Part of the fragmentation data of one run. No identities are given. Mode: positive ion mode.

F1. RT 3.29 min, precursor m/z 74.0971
x: 74.097 RelativeIntensity: 100
x: 56.050 RelativeIntensity: 44
x: 57.034 RelativeIntensity: 16
x: 57.071 RelativeIntensity: 5
x: 70.431 RelativeIntensity: 2

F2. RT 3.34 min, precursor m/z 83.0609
x: 83.061 RelativeIntensity: 100
x: 55.055 RelativeIntensity: 10
x: 77.910 RelativeIntensity: 5

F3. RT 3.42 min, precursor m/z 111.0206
x: 88.005 RelativeIntensity: 100
x: 97.010 RelativeIntensity: 51
x: 78.999 RelativeIntensity: 3
x: 106.015 RelativeIntensity: 2
x: 57.935 RelativeIntensity: 2
x: 77.014 RelativeIntensity: 1
x: 56.965 RelativeIntensity: 1

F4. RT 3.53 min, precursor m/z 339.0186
x: 105.034 RelativeIntensity: 100
x: 316.002 RelativeIntensity: 62
x: 315.886 RelativeIntensity: 43
x: 230.003 RelativeIntensity: 20
x: 275.891 RelativeIntensity: 19
x: 297.875 RelativeIntensity: 19
x: 257.997 RelativeIntensity: 17
x: 257.880 RelativeIntensity: 16
x: 152.062 RelativeIntensity: 13
x: 259.895 RelativeIntensity: 10
x: 339.018 RelativeIntensity: 10
x: 334.012 RelativeIntensity: 5
x: 55.935 RelativeIntensity: 4
x: 297.992 RelativeIntensity: 4
x: 287.892 RelativeIntensity: 4
x: 285.875 RelativeIntensity: 4
x: 212.985 RelativeIntensity: 3
x: 95.049 RelativeIntensity: 3
x: 244.017 RelativeIntensity: 3
x: 81.034 RelativeIntensity: 3
x: 241.886 RelativeIntensity: 3
x: 121.065 RelativeIntensity: 3
x: 194.975 RelativeIntensity: 3
x: 84.961 RelativeIntensity: 2
x: 208.198 RelativeIntensity: 2

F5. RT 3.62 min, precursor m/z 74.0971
x: 74.097 RelativeIntensity: 100
x: 56.050 RelativeIntensity: 40
x: 57.034 RelativeIntensity: 15
x: 57.071 RelativeIntensity: 6
x: 70.175 RelativeIntensity: 2

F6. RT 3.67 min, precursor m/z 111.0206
x: 88.005 RelativeIntensity: 100
x: 97.010 RelativeIntensity: 58
x: 78.999 RelativeIntensity: 5
x: 106.015 RelativeIntensity: 3
x: 98.962 RelativeIntensity: 1

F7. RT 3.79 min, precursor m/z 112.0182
x: 89.002 RelativeIntensity: 100
x: 98.008 RelativeIntensity: 64
x: 88.005 RelativeIntensity: 6
x: 97.010 RelativeIntensity: 4
x: 107.013 RelativeIntensity: 4
x: 70.958 RelativeIntensity: 4
x: 79.997 RelativeIntensity: 3
x: 112.018 RelativeIntensity: 3
x: 59.931 RelativeIntensity: 2
x: 101.012 RelativeIntensity: 2
x: 70.066 RelativeIntensity: 1
x: 84.081 RelativeIntensity: 1
x: 77.013 RelativeIntensity: 1

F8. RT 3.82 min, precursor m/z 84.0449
x: 84.045 RelativeIntensity: 100
x: 56.050 RelativeIntensity: 19

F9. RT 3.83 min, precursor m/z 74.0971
x: 74.097 RelativeIntensity: 100
x: 56.050 RelativeIntensity: 36
x: 57.034 RelativeIntensity: 14
x: 57.071 RelativeIntensity: 5

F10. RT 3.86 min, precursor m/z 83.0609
x: 83.061 RelativeIntensity: 100
x: 70.820 RelativeIntensity: 16
x: 55.055 RelativeIntensity: 9
x: 67.589 RelativeIntensity: 5
x: 63.360 RelativeIntensity: 4
x: 63.251 RelativeIntensity: 3

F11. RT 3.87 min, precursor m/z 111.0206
x: 88.005 RelativeIntensity: 100
x: 97.010 RelativeIntensity: 53
x: 78.999 RelativeIntensity: 3
x: 106.015 RelativeIntensity: 2
x: 111.020 RelativeIntensity: 2
x: 56.966 RelativeIntensity: 2
x: 57.936 RelativeIntensity: 1
x: 98.962 RelativeIntensity: 1

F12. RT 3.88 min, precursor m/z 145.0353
x: 122.019 RelativeIntensity: 100
x: 97.008 RelativeIntensity: 11
x: 121.966 RelativeIntensity: 10
x: 145.035 RelativeIntensity: 8
x: 78.998 RelativeIntensity: 5
x: 99.044 RelativeIntensity: 5
x: 62.930 RelativeIntensity: 4
x: 104.009 RelativeIntensity: 4
x: 60.987 RelativeIntensity: 3
x: 140.029 RelativeIntensity: 2
x: 84.960 RelativeIntensity: 2
x: 99.004 RelativeIntensity: 2
x: 103.956 RelativeIntensity: 1
x: 120.024 RelativeIntensity: 1
x: 71.050 RelativeIntensity: 1

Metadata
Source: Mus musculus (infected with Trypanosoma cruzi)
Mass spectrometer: Q Exactive
Study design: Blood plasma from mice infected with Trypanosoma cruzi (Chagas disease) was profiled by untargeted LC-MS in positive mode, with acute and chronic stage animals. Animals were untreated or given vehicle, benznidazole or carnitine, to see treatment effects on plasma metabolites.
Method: polar C18, positive mode, Q Exactive
Material: blood plasma
Treatment: carnitine
Latitude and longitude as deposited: 35.19 N, 97.44 W
Health: acute Chagas disease
Extract: methanol (100%)
Title: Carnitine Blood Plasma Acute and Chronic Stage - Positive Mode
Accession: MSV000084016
